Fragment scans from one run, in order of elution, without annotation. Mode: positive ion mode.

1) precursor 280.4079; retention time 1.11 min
153.0403,15
180.0522,100
182.0117,10

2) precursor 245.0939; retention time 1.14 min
120.0554,52
134.9715,10
155.0167,12
172.9860,8
175.1810,8
183.0497,10
184.9806,13
198.9524,11
201.0724,36
206.9843,13
209.0094,14
215.0823,100
216.0450,35
217.0844,55
225.0658,45
225.2583,23
226.0159,22
227.0901,31

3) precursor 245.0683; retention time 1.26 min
120.0551,81
131.0462,12
135.0558,18
154.9991,10
161.0844,14
173.0290,13
185.0134,15
186.1894,11
188.9544,11
199.1213,24
201.0570,26
209.1592,37
215.0942,80
216.0748,41
217.0936,100
225.0331,34
227.0315,33
233.8341,12

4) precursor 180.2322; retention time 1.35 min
119.9998,35
121.0527,14
148.8345,13
149.9902,6
153.0497,12
158.9368,26
159.9985,100
160.9481,17
166.9905,19
177.9007,14

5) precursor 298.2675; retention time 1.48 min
180.0145,53
280.0479,100

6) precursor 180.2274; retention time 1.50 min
119.9667,34
120.1186,43
121.0843,12
133.1142,4
133.9904,9
148.0843,10
153.0423,66
158.8676,20
159.0560,35
159.9847,100
161.0450,80
165.0530,18
166.1764,6
178.2287,64

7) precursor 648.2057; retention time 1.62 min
333.9131,13
334.9572,24
361.9137,8
362.9249,10
364.9187,14
391.9111,100
392.9446,23
441.1601,21
487.0362,10
519.9385,11
584.1052,11
588.1227,8
590.0620,9
601.0638,9
616.9315,12
617.1663,8
629.0528,11
638.9021,7

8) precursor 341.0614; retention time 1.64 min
109.0995,61
149.1288,69
172.9563,59
184.9558,50
215.1528,67
217.1781,54
227.0670,55
240.9281,46
265.2315,54
285.1588,47
296.0467,61
303.3054,44
304.2914,83
321.2854,65
321.8708,52
323.0239,67
323.2308,100
326.0464,58

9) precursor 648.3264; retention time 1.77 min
310.8802,9
321.8346,8
322.8550,6
333.9468,12
334.9315,16
364.9548,21
371.8970,8
374.8322,6
391.9354,100
392.9055,24
393.0392,9
519.1164,8
521.1177,6
527.3350,7
628.9724,8
629.2591,9
629.9491,6
630.2462,7

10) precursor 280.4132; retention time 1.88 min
149.0152,5
153.0205,13
180.0098,100
181.0262,5
182.0470,12
252.1460,4

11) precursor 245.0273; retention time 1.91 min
120.0921,49
135.0133,13
136.0030,11
149.0220,8
167.1140,8
170.1269,8
170.9554,9
173.0056,13
185.0619,14
186.1823,10
187.0314,10
201.0425,37
209.1324,11
215.0874,100
217.0776,45
225.1040,21
226.2153,15
227.1201,35

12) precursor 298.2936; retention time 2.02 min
152.9898,4
180.0370,58
182.0208,4
280.0426,100
281.0490,5

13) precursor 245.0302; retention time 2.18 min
120.0475,90
136.9905,9
139.0849,8
154.0843,18
161.1297,14
173.1143,15
186.1774,12
187.1282,8
197.0373,8
199.2050,10
201.1123,34
209.1666,17
215.0900,100
216.0877,37
217.0901,62
225.1275,54
227.0782,13
231.8340,8

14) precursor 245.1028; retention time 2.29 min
120.0513,50
135.0056,14
173.1024,21
186.1127,22
199.0977,14
200.1418,14
201.0879,50
201.2252,13
207.1656,12
209.1689,24
215.0894,100
216.1706,21
217.0765,64
220.8336,16
225.0929,73
226.1250,15
227.1517,30
227.9171,12

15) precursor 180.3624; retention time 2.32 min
100.0242,23
110.0745,17
138.0218,30
138.9593,52
147.9989,24
148.1515,35
152.9652,36
158.9507,42
161.0268,100
163.8650,40

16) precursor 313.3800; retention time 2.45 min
123.1207,41
125.1186,35
137.0869,46
219.2049,43
220.0989,39
221.2404,20
242.0534,28
244.7722,21
254.0096,46
257.1846,40
269.7564,25
276.8039,25
277.2151,19
290.9923,29
293.1267,55
294.3331,100
295.1518,61
296.2906,96

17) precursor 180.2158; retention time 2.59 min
122.9589,5
135.9276,5
137.8735,8
147.8708,6
153.1083,22
158.8848,26
159.8869,100
160.8857,42
162.8662,12
166.0202,7
170.9281,19

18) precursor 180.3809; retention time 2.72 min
120.0256,100
123.0843,65
135.1470,19
136.9585,7
147.9729,57
153.0428,50
158.8745,39
159.9063,58
160.9373,50
161.8099,49
163.0844,42
178.1497,14
178.8010,13

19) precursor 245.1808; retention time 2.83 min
120.0403,100
121.0218,16
134.9435,17
147.1724,19
153.0097,24
187.0811,24
189.0638,18
199.9907,14
201.1528,46
209.1375,35
215.1556,80
217.1234,45
225.0107,37
225.2368,16
226.1500,17
227.0110,24
227.8790,20
243.1357,26

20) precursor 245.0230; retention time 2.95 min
120.0422,100
123.0531,14
134.9924,11
155.0269,16
188.9218,18
197.1387,26
201.0317,26
203.2307,11
209.0780,23
215.0591,71
215.1676,11
216.0833,10
217.0473,90
223.9592,10
225.0134,30
226.0742,35
227.0703,24
228.0219,11

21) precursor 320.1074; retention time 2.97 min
113.0123,8
161.9521,18
190.0314,15
191.9606,10
232.2093,5
263.3035,5
274.9881,5
283.0651,16
290.1207,100
291.0521,18
297.7560,11
300.2016,8
301.0833,28
302.1131,11
318.0645,5

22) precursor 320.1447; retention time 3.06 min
161.9601,31
166.9906,4
190.0589,10
192.0334,10
283.1417,9
284.1470,4
287.0856,6
290.0705,100
294.3690,5
299.0076,6
300.0533,9
301.0462,10
301.8710,5
302.1539,9
302.9786,7
303.6791,5
304.0767,5
314.9297,4

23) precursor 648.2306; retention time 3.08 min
311.6822,8
311.8956,9
333.9938,14
334.9047,19
356.9242,10
361.9820,8
362.9156,10
364.9734,15
391.9586,100
392.9297,40
393.8566,13
456.9968,12
588.9642,8
591.2863,13
603.1575,8
617.7401,9
629.1653,15
640.3945,10

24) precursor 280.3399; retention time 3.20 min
153.0130,12
154.0409,4
180.0155,100
182.0159,11
231.0584,4

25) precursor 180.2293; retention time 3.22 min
120.0118,19
121.1155,32
121.9905,19
147.9266,6
149.0211,11
153.0877,11
155.8645,5
158.8997,100
159.9022,69
160.8857,30
161.0728,17
166.0846,20

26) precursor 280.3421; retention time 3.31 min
153.0308,11
180.0415,100
181.9976,10

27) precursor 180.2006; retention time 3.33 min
117.0433,6
120.0216,51
123.0216,25
137.9318,21
138.0952,6
148.0253,36
149.9266,6
153.0109,70
155.9900,24
158.9416,36
159.9648,100
160.8430,23
162.9906,27
177.0220,11

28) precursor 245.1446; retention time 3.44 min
120.0634,100
130.9612,8
135.1418,12
182.9064,13
189.1453,8
199.1015,12
199.9659,6
201.0175,13
201.1890,11
208.9800,19
215.0909,65
216.0839,6
217.0699,46
225.0876,13
225.8447,11
226.0524,7
227.1293,20
227.8222,8

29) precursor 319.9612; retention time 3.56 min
160.9873,6
161.9494,24
190.0066,14
190.9838,4
191.1833,5
273.1481,5
283.0121,4
288.1217,5
290.0834,100
290.9833,13
291.1618,8
297.0077,5
300.2162,8
301.1377,10
302.0587,4
316.7044,4

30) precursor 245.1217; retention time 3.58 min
120.0881,77
144.9589,7
172.9926,17
190.9287,8
192.8358,9
197.0268,10
199.9281,9
201.0747,14
203.9282,12
209.0964,22
215.1305,100
216.0341,13
217.0748,98
219.7718,12
224.9935,23
226.0951,12
227.1258,36
241.8952,10

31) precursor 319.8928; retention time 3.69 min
161.9959,42
162.9824,7
189.9638,17
262.8344,6
272.1000,11
272.9767,6
277.7093,5
283.1763,6
284.9600,4
286.9235,4
288.9603,5
290.1108,100
291.1331,11
301.1809,9
302.2163,6
303.9940,4
308.0224,7

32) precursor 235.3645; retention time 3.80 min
123.1431,38
139.0513,30
147.0550,27
157.0017,36
159.0562,56
175.0964,100
179.0657,26
185.0692,77
189.0490,78
189.8188,29
191.0431,100
203.0392,28
207.1130,44
211.8572,25
212.8342,30
213.9593,25
215.9888,26
216.9936,55

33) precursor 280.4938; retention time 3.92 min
153.0471,12
180.0194,100
182.0416,11
248.0707,4
252.1075,5

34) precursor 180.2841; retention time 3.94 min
107.0210,18
109.8962,10
120.0885,30
137.9835,9
153.0966,54
158.8800,33
159.0777,39
159.9169,100
160.8969,58
177.8624,24

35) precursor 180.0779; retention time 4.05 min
120.1460,5
148.0359,10
153.0450,11
158.8910,17
159.9191,100
160.8654,12
177.8877,19

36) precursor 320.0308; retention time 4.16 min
161.9460,29
189.9726,10
191.9515,5
245.2108,4
263.0223,4
272.0156,12
288.1765,4
290.0929,100
291.0336,9
297.8592,6
300.9895,5
302.2196,5
310.1777,5

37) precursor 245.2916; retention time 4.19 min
120.0875,100
135.0237,11
145.0842,10
172.0167,18
181.0531,17
183.1546,14
189.1791,11
197.1924,14
198.0528,10
201.0906,17
209.2222,10
215.0576,89
216.1192,18
217.0744,83
225.1072,58
226.2770,12
227.0953,17
227.9797,13

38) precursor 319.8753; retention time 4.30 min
161.9124,11
190.0415,12
199.1265,7
258.9247,4
272.0621,6
288.0476,5
288.9395,6
290.0849,100
291.0775,10
301.0178,6
301.7130,4
303.2923,4

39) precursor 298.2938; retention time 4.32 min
180.0345,52
279.1683,6
280.0459,100

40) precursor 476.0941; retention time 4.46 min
345.9177,4
412.0752,14
413.1814,8
417.0699,7
419.2212,5
444.0481,5
457.2957,9
458.5008,5
459.2298,100
460.2600,18

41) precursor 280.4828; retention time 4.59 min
153.0471,10
180.0242,100
180.9617,5
182.0117,13
249.0897,5
252.1282,5

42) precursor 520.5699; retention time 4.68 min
243.9596,11
361.9304,9
396.2729,9
417.0694,10
459.2586,11
460.1114,11
461.9712,9
472.8417,10
479.4739,17
480.9610,13
483.2100,11
488.9574,13
500.3130,19
500.7887,9
501.0110,9
501.8083,11
503.2313,100
504.2134,25

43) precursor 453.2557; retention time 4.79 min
209.0384,9
226.1821,5
302.0738,5
320.8685,5
336.1379,8
338.1460,10
388.4291,4
408.0932,5
421.3317,8
430.8886,4
433.9608,11
434.8459,5
435.2924,100
435.9333,7
436.3567,24
445.9007,5
448.8871,5
451.4150,6

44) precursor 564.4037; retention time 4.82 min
209.0958,8
321.2377,7
322.2826,19
435.3463,45
437.3981,4
500.0704,8
518.0565,8
535.3288,4
545.0974,5
546.0146,6
546.7543,4
547.2273,32
547.8206,4
548.3535,100
552.3074,4

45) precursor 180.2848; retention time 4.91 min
119.9823,100
142.8649,10
153.0582,35
155.9277,15
158.8723,64
160.8886,53
161.1030,10
163.8124,6
165.0424,27

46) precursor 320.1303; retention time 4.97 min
161.9294,22
190.0193,11
272.1370,12
276.7555,6
282.9595,4
290.1037,100
291.0773,9
300.9722,7
302.1754,7

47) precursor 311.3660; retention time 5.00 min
146.9908,8
148.0407,14
149.1079,5
162.9922,57
163.9662,29
165.0130,100
197.9915,4
237.1140,5
268.9014,5
284.0453,8
286.9387,11
287.8698,5
291.2157,5
293.9616,6

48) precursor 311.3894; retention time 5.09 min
133.0143,6
147.0479,27
148.0273,14
148.1728,8
163.0100,86
164.0088,32
165.0172,100
237.0930,7
251.0109,10
268.9001,8
269.8855,7
286.8177,7
288.2718,7
291.7865,6
292.9557,10
293.1273,6
293.8521,7
303.1781,7

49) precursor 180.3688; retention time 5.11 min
119.9928,8
132.1467,26
152.9893,25
158.8470,63
158.9949,36
159.8974,27
160.9670,100

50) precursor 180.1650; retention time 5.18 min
119.9890,4
123.0530,32
137.9230,15
140.8933,9
148.0566,7
153.0109,15
159.9092,100
160.9657,9
177.9496,18

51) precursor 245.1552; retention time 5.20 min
120.0774,100
135.0112,11
146.1786,13
171.0640,8
172.9460,21
175.1163,8
181.0534,11
186.1833,19
188.0138,14
188.9576,16
199.0959,24
215.0650,51
215.9141,13
217.1297,82
219.8667,15
223.0873,11
225.1166,18
227.0501,16

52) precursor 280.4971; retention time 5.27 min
153.0258,10
180.0295,100
182.0389,12
249.0689,4
252.1738,5

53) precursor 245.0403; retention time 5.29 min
120.0633,100
131.0220,13
133.0843,21
135.0994,36
147.1449,11
159.0211,10
170.9206,28
173.0735,15
185.0231,13
187.9586,9
201.1716,10
215.1198,72
216.1310,27
217.1108,65
220.9906,10
225.0137,24
225.9846,21
227.1073,22

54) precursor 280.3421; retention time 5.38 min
120.0657,5
148.0230,6
153.0065,16
180.0280,100
182.0332,15
249.0379,5

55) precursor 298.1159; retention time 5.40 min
180.0121,57
279.2123,11
280.0209,100

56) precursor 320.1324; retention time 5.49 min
161.9574,21
189.9584,7
192.0050,5
272.0519,9
290.0898,100
291.1224,20
291.8360,5
297.7443,7
299.1464,4
300.0881,4
300.2714,5
301.0648,10
302.1074,6
303.0808,5
306.0530,5

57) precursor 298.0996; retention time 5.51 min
180.0161,60
182.1142,4
279.3010,13
280.0599,100

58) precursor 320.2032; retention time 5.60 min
161.9738,19
188.0389,4
190.0310,10
272.0886,8
290.0801,100
291.0539,6
302.0077,4
310.0067,4

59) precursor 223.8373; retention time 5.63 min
121.0303,9
148.1154,16
165.0261,14
178.1284,100
180.9903,13
183.2088,11
184.8341,21
200.9046,30
204.0130,34
204.8071,12
205.0438,32
206.1156,12

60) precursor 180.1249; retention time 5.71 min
118.8656,27
147.9908,28
152.8756,76
158.9019,52
159.8868,100
160.9653,85
161.9593,23
177.9306,34
178.2146,30

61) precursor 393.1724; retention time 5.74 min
134.0744,25
148.9753,69
171.0549,16
251.1425,16
267.0605,19
268.1501,100
269.1382,71
279.0011,25
291.2558,26
333.1062,21
334.0341,32
335.1536,59
351.7907,16
359.0534,22
364.9372,15
374.2142,17
375.1581,16
377.1644,20

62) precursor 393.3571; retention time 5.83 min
149.0593,14
173.0670,14
268.1393,100
269.1075,24
285.2107,15
312.0493,13
322.2845,18
323.2268,19
333.1659,15
334.0223,17
334.2211,17
335.0956,58
370.0471,19
371.2415,14
372.7515,15
374.2018,14
375.1597,19
376.0228,13

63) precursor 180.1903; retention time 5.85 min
109.0194,8
120.0181,44
139.9786,5
152.9597,26
158.9261,70
159.8711,100
160.9440,35

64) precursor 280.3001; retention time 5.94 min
148.0062,5
153.0104,11
178.0989,4
180.0161,100
182.0535,11
248.1262,5

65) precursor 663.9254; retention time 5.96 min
336.1210,9
449.3750,8
474.2406,8
495.1743,23
496.1454,12
497.3000,8
549.2584,14
550.2709,8
551.2771,71
552.2719,34
600.0790,9
602.0617,8
607.2774,100
607.5773,18
608.3120,49
644.6188,7
645.8903,9
646.6891,9

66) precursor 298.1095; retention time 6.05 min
180.0381,61
182.0065,4
280.0527,100

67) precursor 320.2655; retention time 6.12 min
156.0832,4
161.9778,21
190.0703,9
272.0866,8
282.8329,7
290.0882,100
291.0668,18
301.1077,9
302.0164,4

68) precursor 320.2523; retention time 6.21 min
161.9494,14
190.1075,7
290.0795,100
291.0628,18
301.1232,5
302.0095,7

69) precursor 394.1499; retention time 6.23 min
133.9808,10
149.0655,8
159.0444,8
185.0529,9
251.0574,10
253.1724,9
267.1529,13
268.1645,100
269.0459,13
333.0011,8
334.1692,22
335.1044,75
348.0628,8
364.9391,9
370.8290,20
374.8011,11
375.8051,9
376.2392,17

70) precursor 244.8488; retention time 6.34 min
120.0917,83
135.0043,28
165.0365,17
172.8242,16
175.0991,11
179.1061,17
188.9280,14
197.0408,36
200.1092,11
215.0287,73
215.2354,18
215.9011,13
217.0576,100
219.7765,12
225.0475,28
225.2663,15
226.1146,33
226.9830,14

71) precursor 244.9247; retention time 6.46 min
120.1293,83
146.8970,10
153.1433,13
157.1077,17
172.9877,20
178.0220,12
186.9588,18
199.1635,10
202.8848,20
206.7745,10
207.0878,10
209.0422,20
215.0660,100
215.1702,14
217.0702,75
220.8657,9
225.0798,51
227.1354,19

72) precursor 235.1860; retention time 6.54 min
119.0196,32
131.0869,31
148.0532,32
149.0486,28
157.0788,91
161.0004,51
175.0214,45
176.0913,29
185.0219,37
189.0525,78
193.0218,36
202.9478,37
204.8658,31
205.1044,32
207.0496,64
209.8658,100
215.1109,27
217.0455,33

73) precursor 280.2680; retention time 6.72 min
148.0249,4
153.0708,12
180.0176,100
182.0672,14
231.0683,6
249.1052,4
262.1080,4

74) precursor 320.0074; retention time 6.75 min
161.9601,20
190.0059,15
272.0440,7
288.0523,4
289.0947,4
290.0799,100
291.0522,12
300.2368,5

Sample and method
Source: Fungi
Mass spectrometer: amaZon X
Preparation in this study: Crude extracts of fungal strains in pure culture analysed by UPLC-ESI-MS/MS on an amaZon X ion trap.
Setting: root endosphere isolate
Material: crude extract of pure fungal culture
Method: UPLC-ESI-MS/MS, amaZon X
Data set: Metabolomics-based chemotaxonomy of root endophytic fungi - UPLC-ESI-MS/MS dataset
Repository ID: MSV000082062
